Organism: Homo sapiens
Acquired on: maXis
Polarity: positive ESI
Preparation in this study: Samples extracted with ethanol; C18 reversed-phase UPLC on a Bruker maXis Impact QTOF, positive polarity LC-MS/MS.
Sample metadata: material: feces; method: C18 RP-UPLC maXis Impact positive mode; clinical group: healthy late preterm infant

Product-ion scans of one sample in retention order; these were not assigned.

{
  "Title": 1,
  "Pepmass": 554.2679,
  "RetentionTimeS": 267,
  "mz_values": [554.266, 552.333, 552.258, 551.340, 551.305, 538.249, 537.258, 536.257, 518.241, 506.211, 505.194, 500.232, 469.175, 453.311, 389.221, 317.155, 287.151, 261.121, 255.219, 227.121, 213.976, 190.958, 187.156, 171.145, 158.122, 154.938, 153.135, 135.122],
  "intensity_values": [100, 1, 2, 2, 1, 1, 2, 11, 2, 2, 4, 2, 2, 2, 2, 2, 1, 3, 1, 1, 2, 2, 1, 1, 5, 2, 1, 2]
}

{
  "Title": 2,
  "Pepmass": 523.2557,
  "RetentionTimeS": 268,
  "mz_values": [523.255, 444.299, 443.297, 427.291, 426.286, 425.285, 170.062, 169.055, 149.138],
  "intensity_values": [34, 7, 27, 4, 33, 100, 3, 5, 2]
}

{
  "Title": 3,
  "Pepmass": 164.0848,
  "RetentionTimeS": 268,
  "mz_values": [106.044, 105.039, 95.053, 77.042],
  "intensity_values": [5, 100, 29, 17]
}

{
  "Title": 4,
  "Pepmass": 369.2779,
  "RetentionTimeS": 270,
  "mz_values": [367.226, 278.227, 277.232, 229.152, 216.204, 214.177, 213.173, 202.223, 165.134, 161.141, 159.125, 157.108, 151.119, 149.137, 147.120, 147.088, 135.122, 135.086, 133.106, 123.122, 119.091, 109.105, 107.090, 105.073, 97.104, 93.074, 81.073, 79.059],
  "intensity_values": [100, 18, 42, 22, 45, 14, 27, 26, 30, 23, 21, 23, 40, 16, 27, 15, 25, 13, 44, 15, 27, 20, 25, 19, 13, 31, 15, 18]
}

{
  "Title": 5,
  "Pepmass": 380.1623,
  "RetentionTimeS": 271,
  "mz_values": [334.106, 333.104, 314.110, 313.107, 307.128, 287.099, 261.117, 259.083, 258.117, 251.126, 250.123, 215.035, 214.084, 213.074, 201.074, 192.071, 189.076, 187.062, 182.057, 174.064, 173.078, 164.077, 161.052, 160.049, 146.067, 114.041, 106.070, 87.031],
  "intensity_values": [6, 20, 7, 8, 9, 7, 7, 22, 18, 9, 16, 10, 8, 15, 20, 8, 10, 7, 26, 12, 24, 8, 11, 100, 7, 46, 53, 11]
}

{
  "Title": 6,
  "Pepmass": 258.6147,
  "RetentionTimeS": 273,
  "mz_values": [233.042, 229.048, 216.034, 215.032, 211.037, 198.023, 197.021, 193.024, 191.068, 179.009, 164.086, 163.082, 160.998, 151.035, 133.024, 131.008, 115.012, 106.042, 105.038, 95.054, 77.042],
  "intensity_values": [3, 3, 5, 69, 5, 5, 47, 3, 4, 21, 5, 36, 10, 4, 3, 2, 2, 9, 100, 5, 3]
}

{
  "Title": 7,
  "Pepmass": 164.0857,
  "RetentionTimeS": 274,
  "mz_values": [106.043, 105.039, 95.053, 77.043],
  "intensity_values": [7, 100, 30, 21]
}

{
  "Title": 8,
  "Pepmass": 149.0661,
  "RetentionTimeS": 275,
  "mz_values": [149.064, 106.042, 105.039, 95.053, 78.046, 77.043],
  "intensity_values": [11, 9, 100, 24, 3, 20]
}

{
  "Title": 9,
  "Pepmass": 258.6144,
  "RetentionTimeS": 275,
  "mz_values": [233.043, 229.045, 216.034, 215.032, 211.039, 209.081, 197.020, 196.993, 193.026, 191.066, 183.039, 180.015, 179.009, 164.086, 163.082, 160.997, 151.036, 131.007, 115.008, 109.105, 106.041, 105.038, 95.053, 77.042],
  "intensity_values": [4, 3, 6, 56, 3, 3, 44, 4, 2, 3, 2, 3, 25, 9, 41, 12, 2, 3, 2, 2, 5, 100, 4, 3]
}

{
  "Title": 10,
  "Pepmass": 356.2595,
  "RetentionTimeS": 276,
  "mz_values": [356.260, 256.164, 232.128, 202.224, 200.210, 163.083, 159.123, 154.137, 153.134, 147.122, 145.109, 144.109, 136.127, 135.123, 119.092, 109.106, 107.091, 105.041, 97.105, 97.069, 95.090, 95.055, 93.074, 85.032, 83.054, 81.075, 79.058, 67.057],
  "intensity_values": [67, 8, 14, 4, 3, 6, 4, 7, 100, 7, 6, 15, 5, 43, 3, 5, 19, 6, 4, 6, 4, 3, 20, 11, 5, 4, 10, 3]
}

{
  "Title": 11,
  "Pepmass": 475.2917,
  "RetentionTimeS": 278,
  "mz_values": [300.255, 299.251, 282.243, 281.240, 255.223, 240.143, 239.139, 164.086, 163.083, 147.124, 117.096, 105.039],
  "intensity_values": [2, 12, 3, 13, 3, 4, 33, 8, 100, 2, 11, 17]
}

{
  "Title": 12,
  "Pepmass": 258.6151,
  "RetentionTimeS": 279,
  "mz_values": [233.044, 219.030, 216.037, 215.032, 209.080, 198.024, 197.021, 191.069, 189.049, 180.012, 179.010, 164.087, 163.084, 162.120, 160.999, 149.020, 144.108, 133.024, 131.008, 119.091, 112.996, 106.042, 105.075, 105.039, 95.054, 91.059, 85.033, 77.043],
  "intensity_values": [6, 4, 11, 100, 3, 5, 69, 4, 3, 3, 33, 3, 28, 10, 15, 4, 5, 3, 3, 2, 4, 9, 4, 72, 4, 3, 11, 3]
}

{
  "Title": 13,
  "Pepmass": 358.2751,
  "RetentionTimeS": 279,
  "mz_values": [358.275, 299.200, 163.083, 156.153, 155.150, 153.134, 145.056, 144.108, 138.143, 137.139, 135.124, 105.039, 96.093, 95.090, 93.075, 85.033, 83.091, 82.079, 81.074, 67.058],
  "intensity_values": [100, 9, 6, 5, 62, 3, 5, 17, 10, 99, 2, 5, 5, 80, 2, 8, 2, 2, 32, 4]
}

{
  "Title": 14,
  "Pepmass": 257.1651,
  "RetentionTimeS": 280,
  "mz_values": [216.036, 215.033, 197.020, 179.009, 165.099, 164.086, 163.123, 163.083, 162.119, 160.999, 147.122, 144.108, 133.106, 133.071, 123.086, 119.090, 107.091, 107.053, 106.042, 105.075, 105.038, 103.044, 95.089, 95.053, 93.074, 91.058, 85.033, 79.057],
  "intensity_values": [7, 45, 32, 13, 9, 8, 6, 40, 61, 7, 5, 28, 7, 8, 5, 18, 8, 9, 9, 26, 100, 9, 5, 7, 8, 13, 49, 6]
}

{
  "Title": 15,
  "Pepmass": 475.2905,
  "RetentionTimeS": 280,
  "mz_values": [475.292, 387.225, 300.252, 299.251, 282.244, 281.239, 262.124, 261.121, 255.221, 253.209, 245.149, 240.141, 239.139, 227.139, 225.173, 215.188, 189.135, 187.157, 173.143, 164.085, 163.082, 161.137, 159.123, 147.125, 135.125, 121.108, 117.097, 105.038],
  "intensity_values": [6, 4, 6, 27, 7, 27, 11, 22, 4, 4, 5, 4, 29, 6, 5, 4, 7, 6, 4, 10, 100, 6, 4, 4, 6, 5, 9, 21]
}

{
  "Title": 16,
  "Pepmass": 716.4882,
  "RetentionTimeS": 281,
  "mz_values": [558.392, 541.383, 540.377, 522.366, 464.320, 443.213, 408.289, 387.254, 387.221, 386.186, 385.185, 369.209, 368.177, 367.172, 349.161, 285.090, 267.079, 245.057, 233.162, 159.128, 158.124, 127.081, 123.085, 116.112, 116.076, 115.080, 98.101, 83.053],
  "intensity_values": [10, 3, 7, 9, 4, 3, 3, 4, 3, 4, 12, 3, 2, 8, 4, 14, 11, 3, 4, 10, 100, 5, 6, 17, 6, 3, 3, 8]
}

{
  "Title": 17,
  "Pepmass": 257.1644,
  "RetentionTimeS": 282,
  "mz_values": [216.039, 215.032, 197.019, 179.008, 165.099, 164.085, 163.083, 162.120, 147.123, 145.109, 144.108, 133.108, 131.091, 129.083, 123.083, 123.050, 119.090, 107.052, 106.043, 105.074, 105.038, 103.043, 95.053, 93.075, 91.060, 85.032, 79.058, 77.042],
  "intensity_values": [3, 18, 13, 9, 4, 8, 54, 25, 6, 5, 16, 7, 4, 4, 4, 6, 10, 5, 13, 15, 100, 5, 6, 5, 8, 39, 7, 6]
}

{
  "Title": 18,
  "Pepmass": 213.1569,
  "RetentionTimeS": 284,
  "mz_values": [171.042, 150.069, 149.141, 149.066, 131.092, 106.048, 105.074, 105.038, 95.087, 95.053, 93.074, 79.058, 77.042],
  "intensity_values": [3, 4, 3, 51, 5, 6, 4, 100, 4, 13, 6, 4, 7]
}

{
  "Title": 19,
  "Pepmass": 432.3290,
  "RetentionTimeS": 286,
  "mz_values": [414.315, 412.300, 339.282, 337.265, 321.271, 215.188, 213.173, 211.157, 201.172, 199.156, 187.155, 177.133, 175.155, 161.138, 159.123, 158.087, 157.107, 150.069, 149.139, 149.066, 147.122, 145.107, 135.122, 133.106, 121.106, 119.090, 107.090, 105.038],
  "intensity_values": [50, 13, 53, 13, 37, 17, 14, 15, 15, 12, 13, 17, 15, 17, 19, 20, 14, 12, 15, 100, 19, 13, 14, 22, 13, 14, 21, 14]
}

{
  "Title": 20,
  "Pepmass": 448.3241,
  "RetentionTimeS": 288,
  "mz_values": [413.306, 412.302, 355.278, 338.270, 337.267, 319.254, 245.148, 241.205, 227.189, 227.151, 225.172, 213.173, 211.157, 209.140, 201.170, 199.157, 197.141, 189.122, 187.157, 185.139, 171.124, 159.125, 158.087, 157.109, 147.122, 145.107, 125.101, 107.089],
  "intensity_values": [22, 77, 11, 24, 100, 48, 15, 12, 20, 33, 13, 33, 21, 25, 13, 24, 12, 12, 11, 13, 15, 22, 26, 11, 21, 17, 12, 17]
}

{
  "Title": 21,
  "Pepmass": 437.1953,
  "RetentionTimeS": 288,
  "mz_values": [437.192, 435.291, 435.254, 435.179, 383.316, 378.173, 377.172, 365.299, 317.149, 299.151, 246.153, 245.150, 236.147, 235.143, 228.141, 213.171, 189.119, 176.121, 175.119, 171.108, 159.122, 157.105, 147.123, 133.106, 131.092, 125.101, 119.091, 95.090],
  "intensity_values": [14, 9, 9, 100, 3, 5, 29, 4, 5, 4, 5, 4, 5, 33, 8, 3, 3, 5, 20, 3, 3, 3, 4, 6, 4, 5, 4, 3]
}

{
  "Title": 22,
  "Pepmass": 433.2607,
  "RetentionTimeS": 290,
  "mz_values": [415.247, 414.318, 397.236, 339.280, 321.272, 299.151, 246.152, 245.148, 235.142, 228.141, 227.137, 215.186, 190.122, 189.120, 175.117, 171.109, 159.126, 153.097, 149.065, 145.106, 135.086, 133.108, 126.105, 125.101, 107.090, 97.105, 95.090, 83.090],
  "intensity_values": [13, 9, 14, 11, 7, 15, 12, 93, 13, 12, 100, 7, 6, 72, 9, 40, 7, 10, 10, 8, 9, 7, 7, 71, 11, 34, 10, 10]
}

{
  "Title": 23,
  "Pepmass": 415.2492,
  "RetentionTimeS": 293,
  "mz_values": [415.249, 413.335, 412.337, 397.239, 261.121, 235.142, 228.139, 227.137, 189.120, 175.119, 171.109, 161.138, 153.094, 149.065, 147.123, 143.114, 135.086, 133.106, 126.105, 125.101, 109.103, 107.090, 105.038, 98.109, 97.106, 83.088, 81.073, 79.059],
  "intensity_values": [32, 9, 26, 7, 9, 6, 6, 63, 57, 10, 26, 11, 8, 10, 7, 8, 14, 8, 7, 100, 9, 22, 6, 8, 63, 22, 6, 6]
}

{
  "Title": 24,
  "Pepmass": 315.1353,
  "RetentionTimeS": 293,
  "mz_values": [253.097, 210.072, 209.068, 181.071, 158.161, 153.076, 150.069, 149.066, 105.038],
  "intensity_values": [6, 3, 23, 3, 3, 6, 8, 100, 38]
}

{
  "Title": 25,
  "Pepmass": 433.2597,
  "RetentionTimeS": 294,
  "mz_values": [416.253, 415.248, 414.317, 397.238, 321.265, 246.154, 245.148, 241.152, 228.140, 227.136, 204.052, 190.125, 189.120, 175.119, 172.112, 171.108, 153.097, 147.120, 143.113, 139.117, 135.085, 126.104, 125.101, 109.106, 107.089, 97.105, 93.074, 83.088],
  "intensity_values": [4, 16, 3, 10, 3, 7, 50, 3, 14, 100, 4, 4, 36, 4, 3, 22, 3, 5, 5, 4, 9, 7, 55, 5, 11, 22, 3, 7]
}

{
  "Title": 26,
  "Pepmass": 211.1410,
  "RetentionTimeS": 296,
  "mz_values": [157.106, 150.069, 149.098, 149.065, 139.017, 121.107, 119.093, 107.090, 106.044, 105.075, 105.038, 95.089, 95.053, 91.059, 83.051, 81.070, 81.037, 77.043],
  "intensity_values": [3, 3, 2, 50, 4, 3, 3, 2, 4, 5, 100, 4, 12, 4, 3, 3, 5, 10]
}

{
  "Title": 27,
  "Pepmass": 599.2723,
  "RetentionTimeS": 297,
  "mz_values": [597.394, 365.148, 337.120, 313.132, 303.146, 300.156, 299.151, 288.153, 287.149, 286.137, 285.135, 272.121, 271.118, 270.136, 269.139, 261.121, 253.110, 243.120, 228.132, 227.126, 210.100],
  "intensity_values": [2, 10, 2, 2, 4, 5, 25, 18, 100, 2, 5, 11, 47, 7, 40, 3, 4, 2, 3, 18, 3]
}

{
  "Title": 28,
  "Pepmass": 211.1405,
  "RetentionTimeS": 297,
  "mz_values": [150.067, 149.065, 119.090, 106.040, 105.074, 105.038, 95.052, 91.058, 83.055, 81.073, 79.059, 77.042],
  "intensity_values": [3, 45, 2, 7, 4, 100, 13, 3, 3, 5, 5, 10]
}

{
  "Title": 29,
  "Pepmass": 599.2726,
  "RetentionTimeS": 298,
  "mz_values": [597.388, 597.335, 596.364, 539.248, 365.150, 361.227, 345.155, 300.154, 299.150, 289.162, 288.154, 287.150, 285.134, 272.123, 271.119, 270.139, 269.137, 261.120, 255.121, 253.106, 227.125, 166.093, 163.080, 162.118, 159.124, 148.081, 142.943, 131.090],
  "intensity_values": [4, 4, 5, 4, 35, 4, 6, 9, 45, 8, 16, 100, 9, 10, 54, 11, 47, 13, 4, 10, 20, 26, 4, 5, 6, 11, 5, 4]
}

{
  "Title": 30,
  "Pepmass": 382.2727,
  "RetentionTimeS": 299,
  "mz_values": [382.274, 323.196, 255.219, 197.159, 179.150, 175.156, 162.143, 161.139, 159.123, 147.122, 145.108, 144.107, 136.125, 135.122, 133.105, 131.088, 123.122, 121.106, 119.090, 109.106, 107.090, 105.074, 95.090, 93.074, 91.057, 85.032, 81.075, 79.058],
  "intensity_values": [100, 5, 7, 10, 5, 5, 6, 72, 7, 6, 7, 18, 9, 74, 15, 5, 8, 9, 35, 11, 8, 16, 41, 28, 18, 11, 13, 12]
}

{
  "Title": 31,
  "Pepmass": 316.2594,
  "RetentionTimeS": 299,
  "mz_values": [316.259, 257.187, 155.149, 151.072, 150.069, 149.065, 144.108, 106.041, 105.037, 85.032],
  "intensity_values": [14, 8, 4, 2, 14, 100, 10, 4, 41, 56]
}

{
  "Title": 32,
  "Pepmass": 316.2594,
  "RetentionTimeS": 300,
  "mz_values": [316.259, 257.182, 155.149, 150.069, 149.065, 144.107, 106.040, 105.037, 86.035, 85.032],
  "intensity_values": [14, 6, 5, 13, 100, 7, 4, 44, 4, 61]
}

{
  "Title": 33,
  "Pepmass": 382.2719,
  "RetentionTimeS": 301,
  "mz_values": [382.275, 283.251, 255.218, 233.130, 232.126, 197.163, 185.138, 179.152, 175.153, 161.138, 159.121, 147.121, 144.107, 143.091, 135.121, 133.105, 131.092, 121.108, 119.090, 117.073, 109.105, 107.091, 105.072, 95.089, 93.074, 91.057, 85.031, 81.074],
  "intensity_values": [54, 7, 7, 11, 100, 8, 6, 7, 7, 33, 12, 9, 16, 8, 26, 17, 6, 6, 13, 7, 8, 13, 10, 17, 15, 8, 17, 12]
}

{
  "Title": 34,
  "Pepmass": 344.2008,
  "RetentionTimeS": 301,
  "mz_values": [344.202, 240.202, 223.177, 179.076, 164.087, 163.150, 163.081, 161.138, 149.099, 149.065, 147.123, 139.116, 135.120, 135.086, 135.049, 133.106, 121.106, 121.069, 119.094, 107.090, 106.041, 105.074, 105.037, 95.088, 93.073, 91.057, 81.074, 79.057],
  "intensity_values": [5, 12, 6, 5, 9, 6, 77, 9, 8, 5, 5, 4, 5, 7, 9, 6, 5, 6, 8, 7, 12, 6, 100, 6, 11, 5, 7, 7]
}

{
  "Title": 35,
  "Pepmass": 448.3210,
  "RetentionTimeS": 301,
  "mz_values": [445.295, 430.308, 412.296, 355.277, 338.263, 337.264, 319.254, 255.182, 245.148, 237.173, 227.153, 227.133, 225.171, 213.170, 211.157, 201.173, 191.149, 185.136, 174.065, 161.137, 159.124, 145.105, 133.071, 125.099, 119.088, 109.104, 106.069, 95.090],
  "intensity_values": [14, 35, 16, 47, 21, 100, 48, 13, 15, 18, 13, 14, 13, 14, 23, 13, 14, 14, 28, 18, 50, 15, 14, 27, 13, 14, 37, 15]
}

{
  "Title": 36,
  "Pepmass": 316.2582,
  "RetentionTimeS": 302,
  "mz_values": [316.260, 150.068, 149.065, 106.041, 105.037, 85.032],
  "intensity_values": [3, 10, 100, 2, 41, 12]
}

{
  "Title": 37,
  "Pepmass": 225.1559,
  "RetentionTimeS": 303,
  "mz_values": [225.156, 210.130, 196.110, 195.109, 177.099, 169.090, 168.082, 167.077, 150.108, 149.101, 149.063, 137.103, 133.104, 121.098, 119.090, 109.103, 105.037, 93.073, 91.060],
  "intensity_values": [100, 19, 7, 22, 13, 5, 8, 5, 5, 8, 13, 4, 6, 5, 4, 5, 11, 4, 6]
}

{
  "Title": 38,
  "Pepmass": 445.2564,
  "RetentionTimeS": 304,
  "mz_values": [445.256, 428.251, 427.242, 388.250, 387.250, 333.106, 277.126, 276.123, 275.120, 259.164, 245.147, 241.153, 233.081, 227.137, 217.113, 203.137, 150.068, 149.065, 139.118, 125.099, 105.038],
  "intensity_values": [100, 1, 3, 1, 8, 3, 1, 4, 44, 1, 2, 1, 1, 1, 4, 1, 2, 9, 1, 2, 1]
}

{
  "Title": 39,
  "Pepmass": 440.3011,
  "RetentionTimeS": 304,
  "mz_values": [437.302, 427.246, 387.252, 275.120, 233.090, 227.132, 207.132, 198.165, 197.160, 175.156, 163.117, 163.099, 159.122, 149.065, 147.070, 143.091, 135.122, 133.091, 131.076, 125.101, 121.092, 109.106, 105.037, 103.043, 99.048, 93.075, 89.062, 87.048],
  "intensity_values": [2, 3, 3, 13, 5, 3, 5, 12, 100, 2, 3, 2, 4, 15, 4, 3, 9, 11, 7, 2, 2, 3, 2, 22, 3, 3, 3, 3]
}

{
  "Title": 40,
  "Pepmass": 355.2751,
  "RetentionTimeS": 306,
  "mz_values": [355.277, 353.240, 247.180, 215.186, 213.170, 201.170, 199.156, 195.145, 187.154, 185.140, 181.128, 175.155, 173.138, 163.154, 161.137, 159.123, 157.107, 149.137, 147.122, 145.107, 135.120, 133.106, 121.105, 119.090, 109.105, 107.089, 105.074, 95.088],
  "intensity_values": [79, 25, 28, 56, 24, 53, 31, 21, 27, 24, 22, 37, 23, 32, 90, 85, 19, 49, 100, 50, 67, 68, 46, 41, 50, 42, 40, 45]
}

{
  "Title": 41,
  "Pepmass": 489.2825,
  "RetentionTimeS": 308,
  "mz_values": [489.282, 487.254, 472.276, 471.271, 431.274, 395.303, 358.293, 357.289, 321.143, 320.150, 319.145, 261.140, 245.147, 227.133, 225.120, 215.186, 209.157, 197.158, 189.119, 181.128, 175.154, 163.153, 163.081, 161.138, 135.122, 109.105, 107.089, 95.089],
  "intensity_values": [100, 1, 1, 2, 8, 2, 4, 13, 1, 4, 32, 7, 2, 3, 1, 1, 1, 2, 2, 2, 1, 2, 2, 2, 2, 1, 1, 1]
}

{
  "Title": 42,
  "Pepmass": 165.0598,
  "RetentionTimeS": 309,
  "mz_values": [165.059, 124.092, 122.036, 121.032, 111.047, 106.039, 105.039, 95.052, 93.034, 77.043],
  "intensity_values": [11, 3, 6, 100, 7, 4, 27, 11, 3, 13]
}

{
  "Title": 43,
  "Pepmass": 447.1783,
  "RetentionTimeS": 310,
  "mz_values": [445.316, 445.254, 429.316, 429.262, 327.152, 275.118, 259.168, 245.150, 241.148, 229.074, 227.135, 193.123, 193.091, 191.110, 189.114, 163.082, 150.068, 150.030, 149.064, 149.028, 145.108, 139.115, 133.068, 125.100, 123.119, 121.104, 105.037, 89.063],
  "intensity_values": [2, 16, 3, 2, 10, 6, 3, 2, 4, 7, 5, 2, 5, 3, 2, 8, 12, 4, 100, 29, 3, 2, 4, 6, 2, 4, 25, 4]
}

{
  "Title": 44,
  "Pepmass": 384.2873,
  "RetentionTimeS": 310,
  "mz_values": [384.287, 325.207, 213.083, 181.164, 164.156, 163.153, 145.108, 145.052, 144.107, 139.117, 135.120, 131.089, 123.119, 122.109, 121.105, 113.100, 111.085, 109.106, 107.090, 99.084, 97.104, 97.068, 95.088, 93.073, 85.032, 83.088, 81.073, 79.057],
  "intensity_values": [100, 6, 9, 20, 10, 65, 3, 3, 22, 3, 5, 3, 3, 6, 40, 3, 9, 6, 19, 4, 4, 3, 19, 11, 9, 3, 12, 5]
}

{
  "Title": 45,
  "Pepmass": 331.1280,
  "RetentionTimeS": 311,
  "mz_values": [255.216, 166.063, 165.060, 150.067, 149.099, 149.065, 135.121, 122.033, 121.104, 121.032, 105.037, 81.073],
  "intensity_values": [2, 2, 30, 7, 2, 100, 2, 3, 3, 38, 23, 2]
}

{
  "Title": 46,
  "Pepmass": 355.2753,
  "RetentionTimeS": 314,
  "mz_values": [355.276, 353.114, 273.194, 261.195, 254.212, 247.176, 239.186, 227.188, 215.186, 213.171, 211.155, 201.169, 199.155, 195.144, 185.140, 161.138, 159.121, 157.106, 149.138, 147.121, 145.106, 135.121, 133.106, 119.089, 109.104, 107.089, 105.074, 95.088],
  "intensity_values": [100, 19, 17, 17, 25, 22, 17, 15, 17, 31, 18, 19, 26, 15, 27, 34, 46, 16, 15, 36, 35, 27, 48, 25, 15, 39, 28, 21]
}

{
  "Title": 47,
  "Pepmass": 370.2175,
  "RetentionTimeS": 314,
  "mz_values": [356.280, 355.274, 273.191, 255.216, 254.211, 247.177, 245.164, 239.188, 227.186, 227.152, 213.170, 211.155, 199.155, 189.169, 187.155, 185.139, 173.137, 161.139, 159.122, 157.107, 147.122, 145.105, 133.105, 131.089, 119.088, 107.089, 105.073, 95.089],
  "intensity_values": [10, 100, 9, 9, 24, 10, 12, 19, 11, 8, 20, 8, 17, 7, 9, 14, 16, 7, 14, 8, 16, 22, 16, 10, 14, 9, 9, 9]
}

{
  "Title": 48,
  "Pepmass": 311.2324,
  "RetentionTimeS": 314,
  "mz_values": [309.211, 309.142, 229.208, 215.030, 197.018, 179.114, 161.137, 156.086, 149.098, 149.064, 147.119, 147.050, 145.105, 137.061, 135.124, 133.104, 133.031, 131.088, 119.089, 109.103, 109.069, 107.090, 105.073, 105.037, 95.055, 93.074, 91.058, 79.057],
  "intensity_values": [4, 11, 5, 4, 7, 4, 5, 4, 7, 100, 4, 8, 11, 4, 6, 5, 4, 9, 4, 5, 5, 8, 11, 33, 6, 7, 5, 5]
}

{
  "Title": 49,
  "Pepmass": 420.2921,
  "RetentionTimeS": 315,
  "mz_values": [402.280, 263.247, 245.235, 229.146, 179.151, 175.156, 165.132, 161.136, 151.116, 149.139, 149.066, 147.121, 145.107, 137.098, 135.120, 133.106, 125.099, 123.119, 123.088, 122.033, 119.089, 109.104, 107.089, 105.038, 97.104, 95.088, 91.058, 83.088],
  "intensity_values": [93, 47, 100, 38, 39, 35, 38, 43, 41, 56, 38, 53, 43, 44, 56, 62, 63, 53, 35, 78, 41, 83, 62, 35, 65, 68, 37, 45]
}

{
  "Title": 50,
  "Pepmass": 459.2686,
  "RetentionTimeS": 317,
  "mz_values": [459.268, 457.341, 401.194, 400.194, 316.167, 298.157, 271.162, 253.150, 233.085, 227.134, 215.116, 163.155, 163.120, 162.118, 151.118, 149.064, 133.103, 109.106, 107.090, 103.042, 95.088, 85.031],
  "intensity_values": [3, 2, 2, 13, 4, 6, 2, 7, 4, 7, 2, 2, 11, 100, 3, 3, 4, 3, 2, 3, 2, 3]
}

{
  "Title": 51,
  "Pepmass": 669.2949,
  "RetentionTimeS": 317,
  "mz_values": [669.295, 611.276, 610.277, 609.271, 550.252, 549.250, 490.230, 489.226, 429.204, 369.177, 354.215, 354.115, 353.239, 353.204, 353.112, 347.195, 338.120, 337.209, 337.114, 309.156, 287.174, 261.115, 228.157, 227.151, 209.140, 204.098, 185.138, 169.106],
  "intensity_values": [100, 3, 19, 57, 9, 27, 5, 17, 7, 4, 3, 4, 3, 9, 23, 3, 4, 3, 23, 4, 6, 4, 3, 19, 3, 3, 3, 8]
}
